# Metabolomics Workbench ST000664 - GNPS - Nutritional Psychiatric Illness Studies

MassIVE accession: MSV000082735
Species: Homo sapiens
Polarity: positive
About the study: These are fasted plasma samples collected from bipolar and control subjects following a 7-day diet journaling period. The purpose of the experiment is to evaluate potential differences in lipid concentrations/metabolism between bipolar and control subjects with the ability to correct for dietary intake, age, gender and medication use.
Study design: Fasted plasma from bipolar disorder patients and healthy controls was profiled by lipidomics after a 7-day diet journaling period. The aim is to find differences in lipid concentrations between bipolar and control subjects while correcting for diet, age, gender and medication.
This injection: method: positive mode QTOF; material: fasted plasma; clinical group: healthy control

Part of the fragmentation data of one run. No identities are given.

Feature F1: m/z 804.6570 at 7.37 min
Peak: 746.6025 / 100
Peak: 184.0728 / 17
Peak: 663.5644 / 3

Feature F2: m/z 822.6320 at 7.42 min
Peak: 822.6317 / 100
Peak: 184.0735 / 19
Peak: 764.6032 / 18
Peak: 763.6005 / 3
Peak: 185.0761 / 1

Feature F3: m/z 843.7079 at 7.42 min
Peak: 785.6494 / 100
Peak: 184.0734 / 20
Peak: 843.6978 / 20
Peak: 785.5784 / 3

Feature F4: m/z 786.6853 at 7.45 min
Peak: 184.0743 / 100
Peak: 185.0772 / 25
Peak: 784.1073 / 9
Peak: 768.6391 / 9
Peak: 125.0012 / 5
Peak: 86.0989 / 2

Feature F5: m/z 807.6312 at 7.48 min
Peak: 807.6308 / 100
Peak: 748.5568 / 26
Peak: 624.5670 / 14
Peak: 184.0740 / 2
Peak: 796.6131 / 1

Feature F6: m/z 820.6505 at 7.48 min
Peak: 762.5978 / 100
Peak: 184.0737 / 17

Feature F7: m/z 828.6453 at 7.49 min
Peak: 770.6017 / 100
Peak: 828.6453 / 35
Peak: 184.0735 / 16
Peak: 810.5877 / 3
Peak: 769.4940 / 2

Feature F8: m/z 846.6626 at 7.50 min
Peak: 788.6135 / 100
Peak: 846.6614 / 18
Peak: 184.0742 / 11

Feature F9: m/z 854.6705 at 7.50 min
Peak: 796.6197 / 100
Peak: 854.6720 / 14
Peak: 184.0737 / 11

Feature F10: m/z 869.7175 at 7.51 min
Peak: 811.6669 / 100
Peak: 184.0737 / 17
Peak: 869.7120 / 13
Peak: 811.5910 / 7
Peak: 810.5979 / 3

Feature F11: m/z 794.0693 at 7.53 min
Peak: 184.0741 / 100
Peak: 735.5345 / 24
Peak: 790.6248 / 12
Peak: 788.6200 / 12
Peak: 782.5706 / 12
Peak: 653.5452 / 11
Peak: 504.3487 / 9
Peak: 185.0784 / 8
Peak: 735.6116 / 7
Peak: 735.4957 / 6
Peak: 507.3500 / 6
Peak: 506.3634 / 6
Peak: 186.0810 / 5
Peak: 610.5483 / 3
Peak: 589.5419 / 3
Peak: 735.5934 / 3
Peak: 699.2727 / 3
Peak: 790.6826 / 3

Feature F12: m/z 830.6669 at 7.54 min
Peak: 772.6187 / 100
Peak: 830.6672 / 23
Peak: 184.0744 / 12

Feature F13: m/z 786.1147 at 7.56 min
Peak: 184.0733 / 100
Peak: 124.9998 / 2
Peak: 767.6423 / 2

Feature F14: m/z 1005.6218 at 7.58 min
Peak: 811.6533 / 100
Peak: 1005.6324 / 14
Peak: 184.0724 / 9
Peak: 810.5952 / 7
Peak: 752.5230 / 4

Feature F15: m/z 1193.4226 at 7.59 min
Peak: 1193.4091 / 100
Peak: 810.5907 / 83
Peak: 788.6120 / 65
Peak: 811.5955 / 19
Peak: 789.6168 / 15
Peak: 812.6141 / 9
Peak: 809.6179 / 9
Peak: 808.6121 / 8
Peak: 184.0721 / 8
Peak: 785.6267 / 5
Peak: 786.5984 / 5
Peak: 787.6525 / 5
Peak: 751.5095 / 4
Peak: 786.6584 / 4
Peak: 787.6069 / 4
Peak: 807.6180 / 4
Peak: 813.6152 / 3
Peak: 808.6434 / 3

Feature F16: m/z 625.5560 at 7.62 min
Peak: 625.5475 / 100
Peak: 59.0634 / 38
Peak: 195.0353 / 5
Peak: 237.0895 / 4
Peak: 567.4289 / 3
Peak: 431.1176 / 3
Peak: 590.5204 / 2
Peak: 431.1584 / 2
Peak: 487.3440 / 2
Peak: 327.2746 / 2
Peak: 327.2464 / 1
Peak: 590.4913 / 1
Peak: 328.2557 / 1
Peak: 430.3778 / 1
Peak: 327.2580 / 1
Peak: 567.3489 / 1
Peak: 284.2697 / 1

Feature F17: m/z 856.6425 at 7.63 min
Peak: 856.6394 / 100
Peak: 798.6277 / 42
Peak: 184.0736 / 14
Peak: 796.6313 / 3
Peak: 797.6201 / 3

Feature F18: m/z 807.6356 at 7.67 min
Peak: 807.6306 / 100
Peak: 748.5595 / 19
Peak: 624.5664 / 11
Peak: 184.0737 / 3
Peak: 185.0765 / 1

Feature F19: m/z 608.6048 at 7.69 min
Peak: 496.2719 / 100
Peak: 552.3259 / 74
Peak: 608.6132 / 51
Peak: 440.2060 / 38
Peak: 495.2709 / 21
Peak: 384.1420 / 18
Peak: 573.4853 / 15
Peak: 573.4965 / 13
Peak: 550.4404 / 11
Peak: 59.0646 / 11
Peak: 551.3399 / 9
Peak: 439.2054 / 9
Peak: 552.3528 / 7
Peak: 335.2611 / 6
Peak: 591.3578 / 6
Peak: 313.2775 / 6
Peak: 440.2252 / 6
Peak: 383.1347 / 5

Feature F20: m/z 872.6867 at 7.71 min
Peak: 814.6261 / 100
Peak: 184.0735 / 12

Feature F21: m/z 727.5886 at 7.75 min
Peak: 727.5969 / 100
Peak: 686.4397 / 78
Peak: 59.0641 / 16
Peak: 642.4972 / 6
Peak: 685.4225 / 5
Peak: 709.5880 / 4
Peak: 684.5157 / 4
Peak: 685.4335 / 3
Peak: 338.2866 / 3

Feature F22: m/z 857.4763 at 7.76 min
Peak: 799.6590 / 100
Peak: 857.4803 / 82
Peak: 195.0364 / 48
Peak: 184.0743 / 18
Peak: 798.6165 / 3
Peak: 116.9696 / 3
Peak: 798.6529 / 2

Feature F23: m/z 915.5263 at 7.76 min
Peak: 721.5048 / 100
Peak: 253.0882 / 39
Peak: 195.0368 / 12
Peak: 857.4920 / 5
Peak: 59.0617 / 4
Peak: 857.6568 / 2
Peak: 857.6269 / 2

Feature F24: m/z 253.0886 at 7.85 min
Peak: 195.0367 / 100
Peak: 116.9691 / 63
Peak: 59.0634 / 42
Peak: 253.0904 / 11
Peak: 134.9791 / 6
Peak: 114.9526 / 2
Peak: 88.9376 / 2

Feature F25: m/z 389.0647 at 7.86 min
Peak: 195.0360 / 100
Peak: 116.9681 / 26
Peak: 371.0538 / 19
Peak: 389.0648 / 7
Peak: 134.9785 / 4

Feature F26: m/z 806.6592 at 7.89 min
Peak: 748.6154 / 100
Peak: 184.0733 / 18
Peak: 665.5816 / 10
Peak: 361.2741 / 5
Peak: 389.3051 / 4
Peak: 446.3369 / 4
Peak: 777.1003 / 3
Peak: 604.5984 / 3

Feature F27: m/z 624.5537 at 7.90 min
Peak: 589.5143 / 100
Peak: 624.5474 / 32
Peak: 339.2901 / 25
Peak: 325.2732 / 22
Peak: 327.2907 / 17
Peak: 337.2724 / 14
Peak: 607.5237 / 7

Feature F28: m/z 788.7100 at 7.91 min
Peak: 184.0735 / 100
Peak: 185.0766 / 28
Peak: 770.6592 / 10
Peak: 786.1282 / 6
Peak: 125.0001 / 4

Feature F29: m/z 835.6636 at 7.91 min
Peak: 835.6617 / 100
Peak: 776.5887 / 23
Peak: 652.5974 / 13

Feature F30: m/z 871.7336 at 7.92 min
Peak: 813.6803 / 100
Peak: 184.0739 / 17
Peak: 871.7343 / 13

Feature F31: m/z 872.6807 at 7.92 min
Peak: 814.6806 / 100
Peak: 184.0732 / 16
Peak: 813.6824 / 7

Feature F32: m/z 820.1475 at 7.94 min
Peak: 820.1454 / 100
Peak: 762.5962 / 10
Peak: 790.6111 / 6
Peak: 761.5815 / 6
Peak: 184.0728 / 5
Peak: 630.6122 / 3
Peak: 604.5937 / 3
Peak: 612.6027 / 2
Peak: 586.5860 / 2
Peak: 605.5994 / 2
Peak: 790.1049 / 1
Peak: 631.6125 / 1
Peak: 792.5466 / 1
Peak: 587.5914 / 1
Peak: 803.5562 / 1
Peak: 817.5175 / 1
Peak: 760.5911 / 1
Peak: 613.6073 / 1

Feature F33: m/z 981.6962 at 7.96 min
Peak: 787.6658 / 100
Peak: 981.6873 / 23
Peak: 184.0732 / 14

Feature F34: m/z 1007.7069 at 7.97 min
Peak: 813.6791 / 100
Peak: 1007.7091 / 23
Peak: 184.0734 / 12

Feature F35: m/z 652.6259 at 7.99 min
Peak: 652.6262 / 100
Peak: 634.6054 / 16
Peak: 576.5739 / 14
Peak: 59.0624 / 12
Peak: 452.3984 / 6
Peak: 617.5342 / 4
Peak: 311.3012 / 4
Peak: 264.2634 / 3
Peak: 452.4176 / 3
Peak: 338.2780 / 3
Peak: 635.3530 / 3
Peak: 252.2693 / 2
Peak: 227.1972 / 2

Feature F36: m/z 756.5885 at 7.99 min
Peak: 756.5833 / 100
Peak: 337.2745 / 27
Peak: 420.3245 / 17
Peak: 615.5684 / 11
Peak: 184.0730 / 3
Peak: 460.2847 / 3
Peak: 335.3310 / 2
Peak: 738.5618 / 2
Peak: 339.2870 / 1
Peak: 697.4808 / 1
Peak: 322.3420 / 1
Peak: 738.5977 / 1
Peak: 306.2823 / 1

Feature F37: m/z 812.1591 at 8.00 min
Peak: 184.0730 / 100
Peak: 809.6428 / 67
Peak: 787.6689 / 47
Peak: 810.6572 / 42
Peak: 752.5782 / 31
Peak: 788.6781 / 31
Peak: 617.5127 / 26
Peak: 618.5147 / 25
Peak: 217.0169 / 22
Peak: 777.5966 / 13
Peak: 628.5911 / 13
Peak: 627.5858 / 12
Peak: 793.6617 / 11
Peak: 652.5975 / 11
Peak: 751.5835 / 10
Peak: 810.6294 / 10
Peak: 776.6144 / 8
Peak: 653.6030 / 7

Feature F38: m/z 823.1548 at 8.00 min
Peak: 809.6435 / 100
Peak: 810.6512 / 77
Peak: 184.0732 / 69
Peak: 823.1563 / 46
Peak: 776.5812 / 23
Peak: 777.5923 / 22
Peak: 750.5717 / 20
Peak: 626.5867 / 17
Peak: 776.6042 / 16
Peak: 652.5964 / 15
Peak: 639.5913 / 14
Peak: 751.5787 / 11
Peak: 764.5854 / 10
Peak: 627.5803 / 10
Peak: 809.6939 / 10
Peak: 750.5964 / 8
Peak: 763.5583 / 8
Peak: 653.6058 / 7

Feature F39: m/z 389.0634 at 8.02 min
Peak: 195.0363 / 100
Peak: 116.9681 / 25
Peak: 371.0555 / 19
Peak: 389.0676 / 6
Peak: 134.9787 / 4

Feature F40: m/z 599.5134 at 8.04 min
Peak: 599.5119 / 100
Peak: 59.0635 / 31
Peak: 564.5088 / 22
Peak: 326.2788 / 7
Peak: 314.2816 / 5
Peak: 325.2686 / 4
Peak: 231.0995 / 3
Peak: 313.2878 / 2
Peak: 582.5123 / 2
Peak: 369.3506 / 1

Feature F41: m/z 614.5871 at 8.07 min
Peak: 579.5239 / 100
Peak: 314.2775 / 23
Peak: 340.2928 / 23
Peak: 341.2957 / 19
Peak: 315.2794 / 15
Peak: 313.2744 / 14
Peak: 339.2897 / 12
Peak: 597.5361 / 7
Peak: 578.5223 / 3
Peak: 577.5146 / 2

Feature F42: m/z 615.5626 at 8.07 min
Peak: 580.5255 / 100
Peak: 615.5630 / 34
Peak: 341.2967 / 22
Peak: 315.2797 / 18
Peak: 340.2922 / 17
Peak: 314.2779 / 16
Peak: 342.2976 / 12
Peak: 316.2823 / 8
Peak: 598.5376 / 7
Peak: 578.5235 / 7
Peak: 313.2732 / 6
Peak: 339.2925 / 5
Peak: 579.5187 / 4

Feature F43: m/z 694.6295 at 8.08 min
Peak: 579.5318 / 100
Peak: 694.6290 / 19
Peak: 100.1131 / 6
Peak: 634.4781 / 4

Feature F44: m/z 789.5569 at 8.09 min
Peak: 184.0737 / 100
Peak: 195.0363 / 32
Peak: 185.0766 / 13
Peak: 789.5588 / 6
Peak: 186.0789 / 4
Peak: 771.6655 / 3
Peak: 787.1360 / 3
Peak: 125.0009 / 2

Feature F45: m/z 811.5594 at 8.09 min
Peak: 617.5085 / 100
Peak: 752.5820 / 57
Peak: 184.0735 / 48
Peak: 217.0183 / 41
Peak: 793.6686 / 36
Peak: 628.5959 / 22
Peak: 631.6188 / 14
Peak: 809.6427 / 11
Peak: 787.6617 / 8
Peak: 262.2513 / 4
Peak: 613.6060 / 3
Peak: 185.0780 / 3
Peak: 751.5837 / 3
Peak: 630.6179 / 2
Peak: 263.2542 / 2
Peak: 652.6088 / 2
Peak: 776.5895 / 2
Peak: 615.6270 / 2

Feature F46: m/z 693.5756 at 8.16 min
Peak: 633.4730 / 100
Peak: 59.0642 / 97
Peak: 321.2089 / 49
Peak: 576.5620 / 39
Peak: 295.1885 / 31
Peak: 339.2162 / 18
Peak: 377.2374 / 14
Peak: 377.2462 / 14
Peak: 643.4861 / 12
Peak: 633.4459 / 9
Peak: 594.5967 / 9
Peak: 651.4909 / 6
Peak: 648.6014 / 6
Peak: 578.5234 / 6

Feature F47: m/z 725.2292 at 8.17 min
Peak: 725.2248 / 100
Peak: 643.5141 / 24
Peak: 59.0633 / 11
Peak: 621.0382 / 8
Peak: 643.5420 / 5
Peak: 665.0070 / 4
Peak: 621.0606 / 3
Peak: 603.0351 / 3
Peak: 643.5543 / 2
Peak: 542.4951 / 2
Peak: 707.5994 / 2
Peak: 427.0172 / 2
Peak: 448.9996 / 2
Peak: 603.0079 / 2
Peak: 666.4854 / 1
Peak: 578.5116 / 1
Peak: 554.5249 / 1
Peak: 418.8170 / 1

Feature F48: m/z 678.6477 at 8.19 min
Peak: 678.6445 / 100
Peak: 59.0631 / 16
Peak: 381.3018 / 8
Peak: 573.4814 / 6
Peak: 602.5858 / 4
Peak: 379.2831 / 4
Peak: 407.3075 / 3
Peak: 407.3224 / 3
Peak: 601.5142 / 3
Peak: 580.5358 / 3
Peak: 661.5323 / 2
Peak: 262.2431 / 1
Peak: 620.5981 / 1
Peak: 263.2371 / 1
Peak: 676.4265 / 1
Peak: 642.6166 / 1
Peak: 383.3215 / 1
Peak: 262.2621 / 1

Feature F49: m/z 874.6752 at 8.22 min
Peak: 874.6621 / 100
Peak: 816.6449 / 27
Peak: 184.0732 / 12
Peak: 815.5870 / 2
Peak: 816.4941 / 2
Peak: 816.5176 / 1
Peak: 844.6400 / 1
Peak: 815.6769 / 1
Peak: 327.0737 / 1
Peak: 253.0870 / 1
Peak: 575.4988 / 1
Peak: 669.5960 / 1

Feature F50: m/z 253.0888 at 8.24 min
Peak: 195.0357 / 100
Peak: 116.9681 / 60
Peak: 59.0628 / 38
Peak: 253.0891 / 11
Peak: 134.9786 / 5
Peak: 152.9878 / 3
Peak: 88.9372 / 2
Peak: 114.9520 / 2

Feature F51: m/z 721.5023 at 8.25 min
Peak: 721.5010 / 100
Peak: 580.5355 / 11
Peak: 59.0633 / 5
Peak: 184.0749 / 2
Peak: 606.5451 / 2
Peak: 100.1121 / 1
Peak: 262.2521 / 1

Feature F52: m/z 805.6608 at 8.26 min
Peak: 184.0724 / 100
Peak: 801.6807 / 55
Peak: 787.6646 / 51
Peak: 186.0785 / 29
Peak: 185.0747 / 27
Peak: 764.5908 / 22
Peak: 802.6838 / 15
Peak: 750.5753 / 15
Peak: 626.5848 / 14
Peak: 747.6072 / 12
Peak: 643.5190 / 12
Peak: 786.5956 / 12
Peak: 746.4714 / 8
Peak: 187.0776 / 7
Peak: 59.0610 / 6
Peak: 746.4955 / 5
Peak: 640.5733 / 5
Peak: 787.5926 / 5

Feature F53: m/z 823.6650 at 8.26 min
Peak: 823.6599 / 100
Peak: 764.5875 / 22
Peak: 640.5945 / 11
Peak: 821.0108 / 1

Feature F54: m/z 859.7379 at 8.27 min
Peak: 801.6791 / 100
Peak: 184.0730 / 15
Peak: 859.7280 / 14

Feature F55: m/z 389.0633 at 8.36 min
Peak: 195.0362 / 100
Peak: 116.9686 / 26
Peak: 371.0541 / 21
Peak: 389.0654 / 6
Peak: 134.9786 / 4

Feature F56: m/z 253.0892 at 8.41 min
Peak: 195.0360 / 100
Peak: 116.9685 / 68
Peak: 59.0632 / 47
Peak: 253.0893 / 11
Peak: 134.9790 / 7
Peak: 88.9369 / 3
Peak: 114.9523 / 2
Peak: 152.9883 / 2

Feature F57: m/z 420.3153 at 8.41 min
Peak: 420.3210 / 100
Peak: 325.0404 / 22
Peak: 411.3210 / 22
Peak: 403.1474 / 15
Peak: 162.9479 / 13
Peak: 313.0061 / 12
Peak: 323.0053 / 10
Peak: 385.2909 / 8
Peak: 264.2677 / 7
Peak: 367.3349 / 7
Peak: 385.3324 / 6
Peak: 149.0212 / 6
Peak: 411.3079 / 5
Peak: 296.9941 / 4
Peak: 297.0172 / 3
Peak: 71.0873 / 3
Peak: 118.9172 / 3
Peak: 337.0885 / 2

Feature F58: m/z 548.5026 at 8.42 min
Peak: 475.4117 / 100
Peak: 419.3491 / 97
Peak: 548.4989 / 66
Peak: 149.0593 / 46
Peak: 167.0703 / 23
Peak: 531.4711 / 23
Peak: 107.0510 / 19
Peak: 163.1120 / 8
Peak: 219.1761 / 4
Peak: 418.0384 / 3
Peak: 205.1205 / 3
Peak: 530.4743 / 2

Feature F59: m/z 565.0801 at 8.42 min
Peak: 371.0535 / 100
Peak: 195.0351 / 23
Peak: 329.0043 / 12
Peak: 565.0835 / 9
Peak: 310.9978 / 4
Peak: 353.0410 / 3
Peak: 116.9667 / 3

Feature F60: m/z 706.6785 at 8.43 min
Peak: 706.6762 / 100
Peak: 59.0629 / 9
Peak: 512.4484 / 4
Peak: 630.6149 / 4
Peak: 184.0728 / 2
Peak: 407.3059 / 1
Peak: 648.6332 / 1
Peak: 647.5554 / 1
Peak: 647.5805 / 1
Peak: 461.3540 / 1
